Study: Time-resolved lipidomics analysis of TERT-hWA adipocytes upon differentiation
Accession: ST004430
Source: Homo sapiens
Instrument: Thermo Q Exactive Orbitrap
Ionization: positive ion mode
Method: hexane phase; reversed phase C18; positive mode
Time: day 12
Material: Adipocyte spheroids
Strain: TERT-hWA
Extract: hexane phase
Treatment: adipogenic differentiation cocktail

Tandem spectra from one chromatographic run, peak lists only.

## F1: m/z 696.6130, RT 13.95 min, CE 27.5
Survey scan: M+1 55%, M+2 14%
59.0612[4]
60.0564[3]
60.0817[100]
97.0061[7]
97.0095[2]
311.2953[3]

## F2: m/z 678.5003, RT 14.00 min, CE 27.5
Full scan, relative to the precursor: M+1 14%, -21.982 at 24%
97.0071[100]
101.9785[44]
181.2340[45]
243.1049[49]
275.9634[46]
308.0403[44]
394.8902[58]
427.4132[54]

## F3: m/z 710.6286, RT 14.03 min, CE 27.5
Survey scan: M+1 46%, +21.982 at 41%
74.0609[2]
74.0972[100]
97.0058[4]
97.0093[2]
553.3364[2]

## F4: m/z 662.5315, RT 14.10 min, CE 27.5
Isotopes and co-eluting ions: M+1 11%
81.0706[6]
97.0066[16]
97.0093[7]
109.1017[7]
128.9538[17]
216.9234[12]
264.9285[7]
272.9461[6]
353.8586[5]
375.1703[7]
382.3027[8]
384.3108[9]
404.2867[6]
406.8190[6]
445.8458[5]
511.7561[7]
517.8509[7]
551.4959[10]
552.2877[6]
552.4996[13]
574.4787[10]
662.5326[100]

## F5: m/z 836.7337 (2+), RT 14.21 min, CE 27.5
121.1015[3]
135.1171[3]
167.0558[2]
219.2112[2]
237.2216[8]
239.0952[4]
241.0916[2]
299.0622[4]
300.0629[2]
301.0589[4]
311.2584[5]
355.0705[3]
356.0710[4]
357.0673[7]
358.0674[3]
359.0643[2]
519.4417[11]
521.4580[9]
547.4732[100]
573.4892[5]
575.5045[7]

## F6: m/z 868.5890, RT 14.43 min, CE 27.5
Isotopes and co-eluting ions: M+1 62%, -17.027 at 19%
75.9307[4]
97.0076[3]
102.1285[3]
295.1697[10]
321.2405[6]
322.2450[2]
347.1285[5]
387.1967[4]
388.2045[4]
403.1910[13]
443.2592[4]
459.2541[5]
515.1879[3]
518.2834[2]
571.2491[15]
613.4810[5]
614.4847[12]
627.3117[51]
683.3745[100]
739.4388[10]

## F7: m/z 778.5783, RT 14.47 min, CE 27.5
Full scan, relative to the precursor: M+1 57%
57.0707[10]
66.0315[5]
116.1438[3]
165.0915[4]
317.1539[2]
369.1128[7]
372.2083[3]
373.2168[10]
425.1758[15]
428.2720[17]
429.2798[24]
469.3094[3]
481.2383[21]
484.3347[100]
485.3423[18]
525.3735[2]
537.3013[12]
540.3974[35]
593.3632[7]
649.4258[4]

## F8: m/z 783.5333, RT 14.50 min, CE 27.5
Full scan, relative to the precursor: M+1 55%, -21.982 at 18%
87.0565[2]
87.0595[4]
97.0068[2]
768.5090[1]
783.5337[100]

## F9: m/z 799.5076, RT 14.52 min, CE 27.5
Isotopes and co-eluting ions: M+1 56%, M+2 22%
57.0708[6]
81.0706[5]
90.9774[4]
95.0861[8]
97.0068[10]
97.1017[4]
97.8936[4]
101.0426[4]
108.1211[3]
116.0788[3]
160.0787[3]
161.0456[8]
173.0604[8]
184.8066[3]
189.0406[12]
223.1307[7]
226.9518[4]
230.0168[4]
438.5099[4]
543.4008[6]
799.5074[100]

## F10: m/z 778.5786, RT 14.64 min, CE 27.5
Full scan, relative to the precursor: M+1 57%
57.0707[11]
165.0915[4]
317.1546[2]
369.1129[8]
373.2170[12]
425.1756[17]
428.2720[18]
429.2799[26]
469.3098[3]
481.2386[25]
484.3349[100]
485.3428[18]
525.3727[2]
537.3011[13]
540.3976[35]
593.3646[8]
649.4273[5]

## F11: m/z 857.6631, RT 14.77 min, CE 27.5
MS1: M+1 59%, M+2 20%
90.9774[17]
92.1266[11]
97.0079[100]
111.1268[11]
158.9645[12]
203.1392[11]
226.9514[18]
307.1885[12]
360.2894[12]
426.7148[11]
486.7138[12]
523.6067[12]
601.4445[14]
606.5898[13]
757.1638[18]
769.5923[37]
857.6724[82]

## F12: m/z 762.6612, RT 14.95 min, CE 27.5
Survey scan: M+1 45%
57.0535[9]
90.9771[14]
95.0350[9]
97.0068[74]
128.8708[11]
158.9643[18]
167.0550[11]
216.9239[13]
218.9205[72]
224.9327[10]
226.9519[100]
229.1762[23]
260.9522[10]
316.2735[13]
341.7132[10]
354.8948[17]
485.3376[24]
512.2914[18]
661.3839[13]
717.4487[16]

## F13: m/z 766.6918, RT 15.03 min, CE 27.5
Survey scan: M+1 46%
60.0817[4]
97.0079[4]
102.1283[100]
577.5208[2]

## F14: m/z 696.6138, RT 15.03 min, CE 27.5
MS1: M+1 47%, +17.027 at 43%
60.0817[40]
62.9905[32]
78.9284[29]
89.0605[37]
90.9772[31]
97.0078[100]
102.1283[74]
198.9930[30]
207.0538[30]
285.7961[31]
291.7551[31]
311.2963[34]
340.6528[31]
389.7875[32]
396.4297[33]
619.8546[32]

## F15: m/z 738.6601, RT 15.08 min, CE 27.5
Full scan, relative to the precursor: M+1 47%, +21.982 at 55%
57.0707[3]
74.0972[100]
97.0082[4]
102.1283[2]

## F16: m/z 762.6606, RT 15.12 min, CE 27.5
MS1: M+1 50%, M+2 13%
76.9793[10]
81.0705[14]
97.0074[90]
113.0384[9]
158.9644[22]
163.0251[10]
216.9231[11]
218.9200[41]
226.9517[100]
240.0940[14]
300.7930[10]
316.9044[11]
344.9569[13]
376.9863[10]
460.9140[11]
485.8169[11]

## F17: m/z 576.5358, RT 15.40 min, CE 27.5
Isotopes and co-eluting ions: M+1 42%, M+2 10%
52.0093[26]
57.0708[52]
67.0553[31]
69.0706[31]
71.9693[29]
81.0706[78]
82.0738[29]
83.0862[42]
89.0604[34]
95.0862[52]
97.0071[100]
102.0919[32]
121.1017[48]
128.9538[51]
164.9575[28]
421.0995[31]
462.7025[32]

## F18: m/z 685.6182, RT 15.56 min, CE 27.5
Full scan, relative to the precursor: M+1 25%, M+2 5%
71.0499[26]
73.0476[20]
91.0580[92]
97.0072[39]
133.1048[30]
167.0556[26]
225.0434[49]
226.0447[16]
237.1470[16]
239.0956[66]
243.2980[16]
285.0103[20]
355.0706[34]
356.0721[42]
359.0288[100]
360.0293[94]
410.3356[25]
411.3398[16]
412.3430[24]
419.0881[26]
420.0873[24]
430.0918[20]
553.6093[18]
578.8688[18]
580.5305[19]
635.3424[15]
654.2938[15]
658.0315[15]

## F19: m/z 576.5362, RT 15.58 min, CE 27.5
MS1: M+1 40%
57.0707[44]
67.0551[40]
81.0707[56]
83.0863[42]
85.9264[36]
95.0861[55]
96.0412[40]
97.0064[100]
97.0092[38]
97.1016[55]
99.9688[38]
102.0920[59]
118.9563[34]
196.2047[36]
202.1079[38]
298.1161[44]
387.1494[40]
443.1794[48]

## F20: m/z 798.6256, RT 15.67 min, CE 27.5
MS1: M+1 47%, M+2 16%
57.0708[49]
90.9772[4]
97.0067[3]
173.0602[11]
216.9233[3]
229.1227[100]
241.1228[3]
243.1749[3]
257.1177[3]
264.9287[4]
285.1854[19]
297.1853[9]
311.2376[6]
313.1816[3]
315.1961[2]
325.1804[3]
343.1911[3]
353.2486[10]
355.1907[2]
369.2425[3]
399.1793[4]
455.2442[23]
511.3074[10]
679.5577[3]

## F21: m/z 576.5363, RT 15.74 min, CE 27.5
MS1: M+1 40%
53.0771[27]
62.9129[27]
67.0551[69]
69.0707[89]
71.0863[31]
81.0707[84]
83.0862[71]
93.0707[38]
95.0861[100]
97.0066[97]
97.1017[65]
102.0919[59]
109.1018[70]
121.1018[41]
128.9541[37]
128.9834[30]
135.1171[53]
137.1328[35]
182.1795[27]
249.2128[29]
300.8303[37]
422.2849[39]
472.7191[34]

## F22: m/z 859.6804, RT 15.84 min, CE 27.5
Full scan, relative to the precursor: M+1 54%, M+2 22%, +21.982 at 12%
81.0705[12]
97.0064[100]
125.8639[12]
226.9520[19]
228.8600[34]
267.0240[14]
424.8948[14]
559.2092[14]
622.3185[16]
859.6748[72]

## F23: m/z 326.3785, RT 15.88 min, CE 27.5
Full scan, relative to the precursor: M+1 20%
59.0501[5]
80.9484[1]
88.0764[2]
97.0089[1]
98.9848[49]
101.0966[1]
116.9951[1]
117.0913[2]
159.0421[10]
174.9926[9]
233.0368[1]
326.3786[100]

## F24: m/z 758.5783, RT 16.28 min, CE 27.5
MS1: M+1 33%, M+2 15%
73.0475[9]
91.0581[27]
97.0060[41]
97.0094[14]
128.0345[7]
133.1049[10]
167.0560[33]
209.1028[17]
225.0430[12]
229.1779[15]
231.0002[9]
239.0957[30]
274.7810[7]
281.0514[11]
287.7321[8]
299.0623[100]
341.1098[13]
343.2513[7]
355.0699[14]
359.0287[41]
399.7959[8]
415.0376[19]
419.0879[12]
429.0894[9]
435.7292[9]
524.5685[8]
619.4728[7]
650.0081[9]

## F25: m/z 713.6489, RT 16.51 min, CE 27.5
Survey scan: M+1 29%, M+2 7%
57.0707[87]
59.9088[44]
71.0865[67]
83.0862[72]
95.0862[88]
97.0061[100]
97.0088[63]
97.1019[51]
103.1324[44]
206.9292[44]
270.7360[46]
312.7929[42]
348.8121[48]
413.3574[49]
438.3675[57]
439.3688[54]
526.4850[75]
580.5307[48]
641.1412[48]

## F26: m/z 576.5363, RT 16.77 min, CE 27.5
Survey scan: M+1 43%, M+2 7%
57.0708[39]
81.0706[80]
83.0864[68]
95.0862[65]
97.0056[62]
97.0084[100]
102.9640[36]
135.1170[36]
398.1797[39]

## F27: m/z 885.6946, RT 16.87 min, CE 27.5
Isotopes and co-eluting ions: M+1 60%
67.0680[8]
90.9772[17]
97.0058[20]
97.0087[20]
185.9463[9]
202.9146[9]
214.8851[8]
309.2039[35]
337.2354[20]
361.7888[10]
375.3859[10]
413.7878[9]
503.1613[9]
592.8881[10]
629.4706[15]
692.6503[11]
885.7043[100]

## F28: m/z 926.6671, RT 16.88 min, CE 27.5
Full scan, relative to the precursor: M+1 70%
165.0913[8]
191.1434[6]
353.1175[2]
408.1728[3]
409.1803[7]
461.1393[13]
464.2354[20]
465.2434[41]
479.2220[3]
517.2021[26]
520.2983[56]
521.3061[50]
535.2850[3]
561.3364[4]
573.2648[32]
576.3610[100]
577.3686[63]
591.3475[2]
617.3996[6]
629.3275[17]
632.4236[65]
633.4312[39]
673.4623[6]
685.3900[10]
688.4859[59]
689.4937[20]
741.4532[4]

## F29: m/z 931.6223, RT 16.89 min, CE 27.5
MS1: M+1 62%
931.4291[1]
931.4677[1]
931.6230[100]
931.7769[1]
931.8170[1]

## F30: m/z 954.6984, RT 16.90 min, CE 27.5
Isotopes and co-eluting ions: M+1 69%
90.9773[9]
97.0083[12]
165.0909[8]
216.9231[18]
226.9516[22]
342.8689[10]
352.8976[7]
409.1804[13]
410.8554[6]
461.1393[14]
464.2362[18]
465.2434[49]
517.2029[41]
520.2980[68]
521.3069[62]
573.2628[41]
576.3610[100]
577.3686[78]
591.3469[7]
617.4010[8]
629.3286[34]
632.4236[81]
633.4307[50]
673.4632[8]
685.3884[19]
688.4858[60]
689.4938[33]
741.4521[6]

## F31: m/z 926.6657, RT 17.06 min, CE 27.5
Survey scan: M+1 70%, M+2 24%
165.0913[8]
191.1433[6]
408.1730[3]
409.1804[8]
461.1389[13]
464.2356[24]
465.2435[45]
479.2229[3]
517.2022[29]
520.2984[62]
521.3062[52]
535.2855[4]
561.3367[4]
573.2647[34]
576.3611[100]
577.2689[2]
577.3688[65]
617.4000[6]
629.3272[19]
632.4236[69]
633.3251[2]
633.4313[43]
673.4626[7]
685.3902[9]
688.4860[59]
689.4939[22]
741.4531[4]

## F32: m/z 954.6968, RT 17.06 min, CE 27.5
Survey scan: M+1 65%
80.9487[6]
97.0054[9]
97.0088[14]
165.0915[9]
216.9227[19]
226.9520[15]
352.8973[8]
409.1796[11]
410.8561[6]
420.8859[7]
447.4303[4]
461.1390[17]
464.2365[23]
465.2437[50]
517.2031[30]
520.2988[46]
521.3063[52]
561.3318[5]
573.2650[34]
576.3608[100]
577.3689[73]
629.3280[25]
632.4237[66]
633.4317[42]
685.3879[18]
688.4860[58]
689.4906[23]
757.8082[5]

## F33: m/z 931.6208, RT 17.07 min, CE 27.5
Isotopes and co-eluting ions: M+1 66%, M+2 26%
519.4448[1]
541.4254[1]
795.6476[3]
916.5980[1]
931.6228[100]

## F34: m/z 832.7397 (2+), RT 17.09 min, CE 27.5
121.1012[21]
133.0860[44]
155.1414[19]
167.0558[19]
225.0436[21]
226.9514[22]
239.0955[52]
285.0107[18]
299.0626[84]
300.0625[30]
355.0702[100]
356.0707[38]
359.0298[43]
415.0381[24]
415.1298[36]
419.0854[19]
549.4875[78]
550.4938[60]
552.3035[17]
575.5054[64]
576.5082[97]
577.5212[37]
578.5230[67]
756.5402[17]
978.9191[17]
1017.2034[21]
1026.5420[18]
1200.6523[19]

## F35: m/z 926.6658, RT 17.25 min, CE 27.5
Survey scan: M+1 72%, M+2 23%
97.0083[3]
165.0915[8]
191.1433[7]
221.1538[2]
408.1729[2]
409.1803[8]
461.1391[13]
464.2360[25]
465.2435[45]
479.2221[3]
517.2017[26]
520.2984[59]
521.3061[47]
535.2842[4]
561.3368[3]
573.2651[31]
576.3608[100]
577.3685[57]
617.3981[5]
629.3275[20]
632.4235[69]
633.3197[2]
633.4315[44]
673.4620[6]
685.3906[9]
688.4857[61]
689.4936[20]
741.4515[5]

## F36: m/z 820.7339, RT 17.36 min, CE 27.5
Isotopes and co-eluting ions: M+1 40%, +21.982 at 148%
57.0707[2]
74.0607[2]
74.0972[100]
81.0707[4]
83.0862[3]
95.0861[2]
97.0064[12]
100.1127[2]
102.1281[2]
121.1014[2]
199.9725[2]
216.9234[8]
218.9201[4]
226.9516[8]
228.8874[4]

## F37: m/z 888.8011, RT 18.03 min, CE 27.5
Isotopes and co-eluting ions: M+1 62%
88.0764[11]
88.1127[100]

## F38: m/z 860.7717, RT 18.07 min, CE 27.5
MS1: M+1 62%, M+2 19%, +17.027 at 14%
60.0565[7]
60.0817[100]
97.0067[2]

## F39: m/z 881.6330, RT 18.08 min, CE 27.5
80.9486[100]
81.0706[2]
95.0860[3]
97.0070[7]
97.1018[2]
109.1017[2]
121.1016[3]
536.4771[2]
547.4727[12]
569.4547[17]
823.6796[65]

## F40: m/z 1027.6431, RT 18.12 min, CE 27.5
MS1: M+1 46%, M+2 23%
90.9773[100]
158.9643[85]
226.9517[25]
569.4550[2]
823.6782[7]

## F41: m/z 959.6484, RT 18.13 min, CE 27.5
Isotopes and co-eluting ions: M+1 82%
81.0706[3]
95.0861[3]
97.0086[6]
97.1019[2]
126.0611[2]
296.0589[2]
547.4727[19]
569.4556[27]
597.4930[2]
823.6796[100]

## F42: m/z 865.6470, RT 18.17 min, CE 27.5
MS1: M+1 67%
71.0864[2]
81.0706[3]
83.0863[4]
88.1127[4]
90.9772[4]
95.0862[5]
109.1016[3]
123.1173[3]
237.2221[2]
521.4574[14]
543.4397[17]
547.4734[8]
550.4941[2]
569.4556[9]
592.5027[3]
797.6640[100]

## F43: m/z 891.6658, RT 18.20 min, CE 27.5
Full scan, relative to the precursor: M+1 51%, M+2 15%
81.0706[2]
88.1127[3]
95.0861[3]
109.1016[2]
121.1016[2]
135.1171[2]
237.2217[3]
541.4236[2]
547.4733[19]
569.4550[24]
597.4857[2]
823.6797[100]

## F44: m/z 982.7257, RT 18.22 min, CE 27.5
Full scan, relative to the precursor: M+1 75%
80.9485[6]
97.0072[4]
165.0914[4]
257.1175[20]
313.1806[10]
352.2397[6]
369.2419[4]
408.3027[19]
461.1389[52]
465.2430[6]
517.2020[63]
520.2982[8]
521.3059[13]
540.3994[6]
573.2645[69]
576.3609[21]
577.3679[17]
629.3268[45]
632.4231[51]
633.3232[3]
633.4330[11]
685.3901[26]
688.4857[62]
689.4928[5]
729.5267[7]
741.4526[15]
744.5485[100]
797.5108[5]

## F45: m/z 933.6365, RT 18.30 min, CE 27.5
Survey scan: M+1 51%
67.0550[3]
90.9773[2]
95.0862[5]
97.0060[2]
97.0087[4]
109.1017[3]
123.1172[2]
519.4412[5]
521.4571[12]
541.4255[11]
543.4388[10]
547.4739[3]
549.4879[7]
569.4544[3]
571.4686[9]
756.9608[2]
797.6640[100]
797.7394[4]
915.9989[2]

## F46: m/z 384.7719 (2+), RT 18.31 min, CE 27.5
62.0608[4]
81.0706[4]
84.0813[4]
97.0062[12]
97.0096[3]
102.0919[100]
123.1172[18]
128.1071[5]
184.1701[3]
193.1391[4]
202.1076[12]
229.0335[3]
234.1778[6]
284.1862[10]
302.1963[4]
334.7275[2]
384.7727[30]
456.2864[2]
467.3488[3]
507.9539[2]
585.3754[27]
586.3782[6]
632.3502[2]
708.4033[2]

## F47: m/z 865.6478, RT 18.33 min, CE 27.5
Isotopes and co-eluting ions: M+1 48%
81.0706[3]
88.1128[3]
90.9773[3]
95.0862[3]
121.1015[2]
519.4421[6]
521.4575[9]
541.4240[12]
543.4390[12]
549.4890[6]
571.4702[7]
797.6641[100]

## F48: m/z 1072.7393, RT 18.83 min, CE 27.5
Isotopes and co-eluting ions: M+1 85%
74.0410[3]
165.0914[3]
499.1901[4]
513.1716[2]
551.1508[5]
554.2459[4]
555.2540[10]
569.2341[4]
607.2125[9]
610.3085[16]
611.3168[36]
625.2971[4]
651.3472[3]
663.2759[14]
666.3713[55]
667.3791[45]
707.4094[7]
719.3380[15]
722.4341[100]
723.4416[40]
763.4739[7]
775.3996[10]
778.4966[84]
779.5042[27]
819.5355[4]
831.4625[4]
834.5593[79]
835.5669[16]

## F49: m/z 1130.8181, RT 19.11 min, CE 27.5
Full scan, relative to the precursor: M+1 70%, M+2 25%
201.0548[7]
257.1176[25]
313.1805[7]
501.2071[4]
535.2860[4]
553.1652[11]
557.2694[13]
609.2281[15]
612.3215[3]
613.3315[21]
632.4255[3]
657.4308[3]
665.2910[25]
668.3862[5]
669.3944[19]
688.4822[3]
721.3539[23]
724.4493[9]
725.4572[15]
777.4157[17]
780.5118[26]
781.5204[12]
821.5505[4]
833.4792[7]
836.5746[59]
837.5844[3]
877.6143[9]
892.6369[100]

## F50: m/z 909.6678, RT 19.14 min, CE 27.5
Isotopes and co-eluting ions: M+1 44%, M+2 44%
69.0707[2]
80.9486[100]
81.0706[2]
83.0863[2]
95.0861[3]
97.0063[3]
97.1019[2]
109.1017[3]
121.1016[2]
547.4713[5]
564.5091[2]
569.4544[8]
575.5054[7]
597.4870[11]
851.7110[80]

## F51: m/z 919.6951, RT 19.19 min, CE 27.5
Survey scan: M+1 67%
88.1127[3]
90.9774[2]
97.0063[2]
547.4733[8]
569.4550[10]
575.5044[12]
597.4865[18]
851.7109[100]
